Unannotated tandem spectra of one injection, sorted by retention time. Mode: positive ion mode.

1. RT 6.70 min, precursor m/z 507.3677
89.059	303
133.086	550
177.109	590
199.128	160
254.141	230
310.194	166
406.249	206
407.337	162
417.228	179
454.836	172
498.855	999
499.359	430
501.326	436
507.366	395

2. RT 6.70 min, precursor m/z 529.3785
89.063	872
91.061	563
128.153	555
155.104	571
177.145	563
221.139	555
221.178	587
230.158	595
252.158	999
261.206	587
295.693	658
511.349	611
520.870	999
521.370	936

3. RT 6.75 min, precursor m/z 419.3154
85.104	301
89.063	294
133.084	999
166.089	468
177.114	391
232.132	291
309.195	348
318.196	524
318.691	681
327.199	568
329.185	531
410.800	648
411.301	641
413.280	618

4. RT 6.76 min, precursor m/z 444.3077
89.060	885
107.068	650
111.071	747
133.084	869
152.012	617
175.093	601
177.105	999
276.165	593
294.207	593
294.235	536
306.674	536
433.334	520
435.299	552
435.807	528

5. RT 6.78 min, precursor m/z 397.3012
89.062	354
102.071	226
113.134	229
133.087	999
177.111	311
188.106	236
199.130	283
221.140	254
254.141	251
296.178	294
380.771	279
389.287	330
391.258	437
393.203	401

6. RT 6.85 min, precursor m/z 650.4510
157.080	374
171.036	361
210.158	380
307.089	319
510.455	368
534.758	343
545.305	423
553.452	460
570.448	521
571.462	441
620.764	343
646.499	374
648.487	331
650.445	999

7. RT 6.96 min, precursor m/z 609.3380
263.160	52
288.916	47
299.868	38
355.201	37
471.915	58
516.604	36
539.606	35
547.271	43
558.179	44
605.896	46
606.417	38
606.792	72
607.321	36
609.337	999

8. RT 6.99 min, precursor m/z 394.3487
89.058	782
133.084	408
178.112	375
195.117	999
215.028	394
221.850	296
268.942	315
273.118	302
316.974	315
324.952	263
337.105	309
349.235	276
374.220	434
377.331	414

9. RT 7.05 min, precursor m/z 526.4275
133.088	315
186.095	239
220.938	287
299.173	282
347.305	258
385.268	282
400.207	263
465.214	268
474.011	301
483.284	244
505.293	287
509.410	999
509.468	378
526.424	726

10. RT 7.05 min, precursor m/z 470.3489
133.085	869
166.091	452
177.112	999
183.210	438
188.099	452
265.167	452
276.152	486
301.213	753
334.932	459
370.736	766
373.212	445
461.837	637
462.344	855
464.313	554

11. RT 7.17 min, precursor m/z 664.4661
89.058	40
123.116	36
189.884	34
217.123	31
319.190	37
369.253	30
453.176	29
525.239	29
546.844	51
568.442	34
656.680	31
661.535	44
662.290	30
664.469	999

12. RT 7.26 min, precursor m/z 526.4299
87.041	172
89.057	190
133.088	318
140.069	166
221.143	298
232.065	196
244.816	199
271.251	169
315.297	164
327.203	234
430.034	172
509.408	529
510.407	292
526.437	999

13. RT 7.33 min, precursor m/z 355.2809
83.022	90
100.081	97
107.047	87
135.084	119
152.905	128
226.954	89
292.193	124
300.054	128
321.310	87
325.838	87
331.301	95
332.305	106
338.330	198
355.278	999

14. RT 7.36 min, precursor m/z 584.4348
89.056	918
216.912	741
268.883	725
309.169	999
314.205	693
320.879	773
329.299	806
394.797	661
403.152	854
425.753	709
509.297	741
560.102	854
563.363	821
584.438	854

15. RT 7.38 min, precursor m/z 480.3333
89.061	777
133.088	477
166.087	450
177.111	516
188.108	583
221.132	688
232.138	433
373.210	733
373.714	999
399.281	500
468.838	716
469.347	522
471.321	816
471.826	766

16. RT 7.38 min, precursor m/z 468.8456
89.059	999
133.088	760
141.069	443
142.916	387
154.164	373
177.113	394
199.118	366
219.119	387
221.135	373
278.934	464
286.212	394
309.193	429
362.222	380
386.315	471

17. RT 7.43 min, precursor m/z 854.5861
183.092	191
309.197	163
433.210	149
451.320	215
636.675	160
709.760	246
763.365	156
765.349	177
813.452	205
840.423	420
850.641	208
851.661	156
852.665	187
854.583	999

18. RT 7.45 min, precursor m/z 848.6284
101.095	234
131.068	223
168.041	267
226.954	193
307.974	204
391.257	252
453.734	227
485.248	189
520.701	193
676.025	204
696.029	245
755.786	193
781.492	197
848.623	999

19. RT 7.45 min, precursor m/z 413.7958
82.951	408
133.085	415
144.069	471
199.124	452
229.082	408
232.756	509
278.895	478
285.341	408
296.184	390
307.165	584
311.294	509
352.246	446
402.821	459
405.277	999

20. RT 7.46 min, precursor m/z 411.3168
80.948	532
82.947	459
85.066	443
111.119	548
133.088	999
166.086	451
177.109	491
221.133	556
243.145	451
251.047	459
296.681	564
307.178	467
311.289	483
395.290	475

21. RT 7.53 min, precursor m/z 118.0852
98.986	298
118.086	999

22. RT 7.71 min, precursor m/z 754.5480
115.110	960
173.150	507
214.160	999
231.193	453
232.204	609
245.108	468
251.208	562
301.723	531
343.198	445
564.401	484
735.766	460
751.567	765
752.075	898
754.541	913

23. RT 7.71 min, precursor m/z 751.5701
96.098	298
115.110	999
117.089	540
173.153	777
214.160	358
289.284	348
405.210	293
427.313	318
599.220	313
671.248	298
743.584	288
745.542	389
746.530	348
751.576	949

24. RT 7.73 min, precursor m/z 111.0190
99.509	999
108.519	618
108.546	102
109.517	567

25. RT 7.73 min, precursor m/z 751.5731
101.098	249
116.111	325
173.154	406
214.154	214
233.172	383
240.098	256
241.196	245
311.213	241
327.764	364
482.376	234
539.416	234
660.276	245
743.546	214
751.566	999

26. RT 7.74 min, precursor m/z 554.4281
87.041	331
133.081	425
175.106	385
177.108	675
193.786	500
216.921	364
283.220	391
285.023	419
385.862	419
427.153	398
500.355	338
537.432	999
538.392	371
538.447	486

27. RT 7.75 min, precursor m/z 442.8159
85.097	503
95.044	480
128.963	551
177.105	551
212.253	743
276.152	576
326.696	512
329.185	999
329.685	863
379.867	527
432.317	607
434.302	512
435.323	576
437.235	807

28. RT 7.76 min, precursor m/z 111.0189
99.511	999
100.950	233
108.518	375
109.513	473

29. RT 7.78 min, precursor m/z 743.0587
101.094	490
107.082	442
115.113	448
117.092	623
173.149	497
175.128	424
185.131	436
231.198	999
232.250	424
233.171	539
241.202	448
321.207	448
424.306	369
426.321	369

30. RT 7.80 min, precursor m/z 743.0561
115.110	999
116.113	280
159.140	304
173.117	292
173.152	608
175.133	407
214.165	304
231.199	539
232.180	271
243.167	271
349.253	267
359.266	288
463.762	292
505.325	267

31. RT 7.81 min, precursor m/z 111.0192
98.005	666
98.021	893
100.013	969
106.015	999

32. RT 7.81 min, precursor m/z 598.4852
133.081	364
134.092	341
240.968	323
242.173	288
288.923	394
299.858	353
369.279	288
388.467	329
414.211	282
455.248	388
455.791	282
497.854	353
581.450	353
598.481	999

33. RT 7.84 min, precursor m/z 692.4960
90.976	36
164.915	31
295.963	34
300.297	40
325.149	36
340.797	37
359.296	34
540.386	33
585.431	31
670.614	33
672.513	34
688.541	33
689.042	43
692.501	999

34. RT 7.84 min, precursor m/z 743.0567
115.077	511
115.108	999
117.088	792
173.152	718
175.131	503
197.222	481
215.127	496
231.194	836
241.199	644
243.188	592
281.203	518
298.746	496
581.431	488
582.429	548

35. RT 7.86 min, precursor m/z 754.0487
115.111	442
117.091	590
173.151	619
174.155	233
179.180	216
185.133	275
203.156	226
214.153	246
244.172	242
261.203	233
299.249	233
751.581	478
752.071	668
754.054	999

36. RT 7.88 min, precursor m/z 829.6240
101.095	165
115.112	695
159.138	103
173.153	999
174.156	365
175.132	165
231.197	509
231.230	118
232.201	115
233.185	122
249.206	229
289.241	339
484.356	114
829.626	297

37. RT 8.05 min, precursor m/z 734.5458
115.108	439
116.113	495
117.090	999
173.149	520
175.132	634
211.127	439
233.171	804
271.199	471
302.808	536
396.869	479
430.784	601
434.270	430
478.310	520
479.816	439

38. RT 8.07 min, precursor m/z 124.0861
88.020	303
124.086	999

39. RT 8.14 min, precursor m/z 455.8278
99.079	301
115.110	999
116.109	305
119.110	319
173.153	439
174.155	310
175.132	467
175.153	301
185.131	342
214.151	620
233.172	550
233.232	301
320.883	338
371.236	314

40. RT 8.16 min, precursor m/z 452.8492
81.032	307
97.067	337
115.110	999
117.094	773
133.086	474
145.128	248
173.152	862
174.147	252
175.131	640
214.160	299
234.178	359
241.202	290
387.273	269
438.406	320

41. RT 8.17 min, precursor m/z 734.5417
115.112	560
117.088	655
135.105	534
141.012	482
173.155	758
175.101	560
175.136	999
223.089	482
226.963	508
233.176	482
321.735	508
349.257	836
465.386	517
514.222	517

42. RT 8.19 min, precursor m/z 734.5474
101.098	404
115.110	549
117.089	999
173.170	542
174.136	410
175.134	734
177.143	516
221.877	443
233.169	417
340.134	463
464.945	430
467.340	417
573.573	476
639.463	410

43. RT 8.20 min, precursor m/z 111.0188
99.511	663
100.011	554
109.513	999

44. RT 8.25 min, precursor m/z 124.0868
116.838	15
124.087	999

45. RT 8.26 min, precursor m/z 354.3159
97.045	337
117.075	393
131.087	412
147.077	343
156.986	356
175.130	312
184.886	281
208.131	325
226.955	724
232.878	300
313.290	306
313.836	275
331.307	999
332.305	543

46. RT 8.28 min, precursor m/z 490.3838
97.118	304
115.110	999
115.132	258
117.089	559
173.153	963
175.135	473
185.130	408
203.111	272
214.152	809
230.149	265
231.193	415
243.176	426
269.720	358
318.796	247

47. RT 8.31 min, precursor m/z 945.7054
115.075	148
115.111	403
117.093	112
173.152	999
231.197	303
233.170	151
289.228	121
307.242	139
309.238	93
347.277	89
444.705	97
476.668	89
943.991	89
945.702	135

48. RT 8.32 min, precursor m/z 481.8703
101.097	178
115.074	152
115.111	999
117.091	725
173.154	785
175.133	351
176.131	155
185.137	186
203.160	202
214.149	216
231.199	253
233.175	376
289.239	206
371.235	154

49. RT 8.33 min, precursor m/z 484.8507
81.031	357
115.111	783
117.090	684
159.132	162
173.152	999
175.134	356
185.135	223
214.155	299
215.159	184
231.192	536
233.170	167
289.236	218
387.271	156
482.370	151

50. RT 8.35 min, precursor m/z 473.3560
99.079	221
115.112	999
117.090	525
117.116	228
140.069	207
175.132	436
176.138	200
233.026	211
233.169	346
291.216	259
302.826	200
426.327	204
459.363	200
471.339	200

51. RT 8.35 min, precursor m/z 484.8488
76.073	235
81.030	701
115.073	231
115.111	717
117.091	939
173.153	999
174.154	252
175.132	367
203.165	205
214.154	371
231.195	717
233.176	311
291.223	201
371.239	248

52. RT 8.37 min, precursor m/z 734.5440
98.917	592
115.077	426
115.110	863
133.089	493
166.089	469
173.151	999
175.130	697
231.186	364
232.186	623
233.175	506
245.152	450
291.208	444
300.216	487
734.543	376

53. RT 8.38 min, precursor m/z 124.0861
123.090	195
123.960	149
124.037	106
124.085	999

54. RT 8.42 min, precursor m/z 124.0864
123.092	144
124.039	131
124.086	999
124.117	116

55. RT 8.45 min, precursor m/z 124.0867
123.092	374
124.085	999
124.250	55

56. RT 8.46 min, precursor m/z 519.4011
99.078	381
101.094	574
115.111	866
173.153	999
214.157	469
215.138	386
231.190	568
261.213	397
269.721	375
301.220	673
347.285	729
506.359	375
510.903	596
516.000	441

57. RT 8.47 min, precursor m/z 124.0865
75.943	158
124.086	999

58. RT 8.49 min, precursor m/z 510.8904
81.028	228
99.080	356
101.094	247
115.111	309
117.090	707
118.096	176
134.116	213
173.153	999
175.132	522
231.196	250
233.176	393
290.226	198
291.211	176
445.316	190

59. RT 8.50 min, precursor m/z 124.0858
123.090	159
123.964	98
124.039	165
124.086	999

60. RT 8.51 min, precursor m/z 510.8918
81.031	203
101.095	172
115.111	999
116.113	147
117.091	656
173.153	779
174.151	121
175.132	391
185.132	354
214.154	265
231.194	188
233.176	340
272.190	161
347.285	121

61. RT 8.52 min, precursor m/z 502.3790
97.102	263
99.081	374
101.090	244
108.089	202
115.112	823
117.089	999
173.154	698
175.133	568
195.164	305
203.171	210
217.117	202
245.784	229
291.218	229
500.412	217

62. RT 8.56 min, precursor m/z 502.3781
97.061	168
115.074	324
115.112	880
117.090	999
118.093	257
145.117	171
173.155	412
174.144	281
174.161	171
175.136	556
184.889	156
204.155	186
234.179	168
291.217	266

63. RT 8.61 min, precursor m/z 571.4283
107.072	569
135.119	599
184.885	999
201.124	529
219.906	480
270.123	589
344.847	519
346.787	609
511.781	500
532.366	649
543.399	619
551.507	529
562.905	629
563.424	529

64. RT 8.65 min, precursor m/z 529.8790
115.113	771
117.088	584
173.149	495
175.137	584
191.903	673
217.137	594
231.202	762
233.167	999
272.185	604
298.235	524
503.699	475
520.429	623
521.854	564
527.393	564

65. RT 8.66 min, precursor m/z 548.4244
76.076	378
115.112	863
117.087	570
173.153	790
174.156	525
175.132	395
185.126	672
195.973	384
214.155	999
269.719	576
272.195	384
273.163	390
291.211	508
429.282	451

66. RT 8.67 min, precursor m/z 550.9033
101.093	134
115.112	735
117.091	127
173.152	999
175.133	128
185.133	227
214.154	188
231.194	225
243.173	317
301.214	130
330.235	134
542.384	190
543.395	148
550.904	253

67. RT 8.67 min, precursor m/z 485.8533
89.060	507
184.882	663
188.101	593
309.190	546
351.217	679
351.684	663
355.793	523
437.238	585
474.861	585
475.355	601
477.338	749
477.835	999
478.838	515
485.851	578

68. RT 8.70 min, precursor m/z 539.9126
101.094	176
115.109	679
116.113	181
117.089	798
173.153	999
175.132	272
203.163	304
214.158	293
231.193	171
233.173	313
243.176	277
249.204	171
261.207	179
291.219	214

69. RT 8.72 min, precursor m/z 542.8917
81.030	423
101.095	202
115.111	964
117.091	568
173.153	999
174.154	101
175.131	399
185.132	293
214.154	437
231.194	332
232.195	112
233.173	172
243.174	137
429.284	99

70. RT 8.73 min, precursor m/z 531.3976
99.079	377
115.112	268
116.114	292
117.089	999
145.118	147
173.154	489
174.142	147
175.132	774
184.899	154
231.200	147
233.175	558
234.181	195
278.808	145
281.183	154

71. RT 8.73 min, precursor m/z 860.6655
120.985	325
133.085	738
221.110	274
225.041	344
284.825	350
284.859	293
358.818	356
395.303	286
473.311	375
474.661	286
533.785	274
553.381	382
587.853	363
860.670	999

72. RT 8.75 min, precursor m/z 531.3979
101.095	167
108.083	173
115.072	214
115.110	664
116.113	181
117.090	999
118.093	173
173.154	626
175.132	826
233.174	387
305.158	173
313.205	209
338.215	165
425.966	159

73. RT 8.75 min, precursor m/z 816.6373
127.149	261
133.088	297
161.115	266
177.185	256
265.166	405
284.312	312
284.828	261
310.831	251
338.862	297
553.361	282
795.722	266
808.938	379
814.557	292
816.635	999

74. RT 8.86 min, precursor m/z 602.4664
107.962	50
237.867	44
243.855	67
284.818	48
332.825	49
342.763	52
381.349	47
382.755	57
390.758	47
432.755	44
538.650	54
583.859	61
586.490	47
602.468	999

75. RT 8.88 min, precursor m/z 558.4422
96.996	39
115.138	43
117.089	116
175.132	41
184.889	41
233.169	40
246.301	39
248.835	37
261.235	45
362.904	43
375.856	46
384.742	45
462.295	49
558.442	999

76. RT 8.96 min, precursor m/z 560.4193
115.110	597
117.090	758
137.111	166
173.152	622
174.156	271
175.131	999
226.954	171
231.159	220
231.194	290
233.175	381
291.212	318
367.325	187
389.011	175
407.312	171

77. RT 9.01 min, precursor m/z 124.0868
90.412	47
124.086	999

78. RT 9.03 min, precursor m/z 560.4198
97.104	558
115.111	463
117.091	646
158.970	367
173.158	448
175.129	999
233.184	478
279.170	360
300.268	375
344.773	419
355.797	382
427.815	375
441.095	441
557.445	455

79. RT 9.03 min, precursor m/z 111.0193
92.949	999
106.011	787
107.977	269
108.091	922
108.107	845

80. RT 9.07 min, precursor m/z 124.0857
97.030	81
124.086	999

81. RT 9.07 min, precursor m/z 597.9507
81.029	402
101.097	777
115.110	862
117.091	624
173.155	999
174.162	300
175.135	418
191.168	293
214.155	515
231.195	976
269.716	304
269.725	406
307.744	316
405.319	394

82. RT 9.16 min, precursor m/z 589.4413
115.113	659
117.090	825
135.093	192
158.136	225
173.151	999
174.163	198
175.133	748
203.159	192
204.152	228
206.185	239
233.174	375
349.256	272
424.740	198
585.816	201

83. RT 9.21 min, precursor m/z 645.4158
214.151	232
283.301	196
311.929	196
342.764	238
455.252	225
503.370	212
563.372	271
601.276	232
611.424	999
611.925	444
612.429	327
612.922	343
642.467	232
643.576	235

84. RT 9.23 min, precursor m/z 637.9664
115.112	999
116.115	466
173.153	432
214.158	810
215.161	479
231.195	932
243.177	607
327.765	493
360.273	506
395.373	621
629.460	540
629.498	459
635.478	594
637.970	722

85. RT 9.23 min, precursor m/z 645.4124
214.157	309
214.969	238
232.901	234
283.257	262
410.960	278
450.843	230
478.754	258
611.420	999
611.639	285
611.922	488
612.438	606
612.918	503
613.427	270
642.468	258

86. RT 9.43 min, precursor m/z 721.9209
115.110	78
243.169	80
255.054	86
272.195	138
637.967	136
638.969	86
640.443	999
640.944	694
641.378	91
641.440	379
641.952	129
642.449	82
667.461	82
719.496	131

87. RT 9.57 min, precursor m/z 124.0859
123.091	155
123.960	55
124.037	102
124.087	999

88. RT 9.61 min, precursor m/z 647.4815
95.858	286
115.075	879
115.112	990
117.089	948
173.155	999
174.155	457
175.133	734
191.166	278
195.186	303
216.836	320
216.944	282
233.171	457
285.870	380
295.229	316

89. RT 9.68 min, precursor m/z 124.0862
75.993	96
124.086	999

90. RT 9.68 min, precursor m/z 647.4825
101.095	331
115.108	784
117.090	568
147.077	331
166.129	326
173.128	331
173.153	778
174.141	381
175.134	999
204.155	364
229.941	370
231.195	403
414.834	469
443.779	397

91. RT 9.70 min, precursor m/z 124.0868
123.094	118
123.991	51
124.037	98
124.086	999

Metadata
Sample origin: Homo sapiens
MS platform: maXis
Study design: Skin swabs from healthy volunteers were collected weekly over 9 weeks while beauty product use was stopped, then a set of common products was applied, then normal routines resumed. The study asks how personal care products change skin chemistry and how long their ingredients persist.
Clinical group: healthy
Time: week 8.5
Treatment: personal products resumed
Material: skin swab, Armpit
Method: C18 positive ESI, maXis Q-TOF
Title: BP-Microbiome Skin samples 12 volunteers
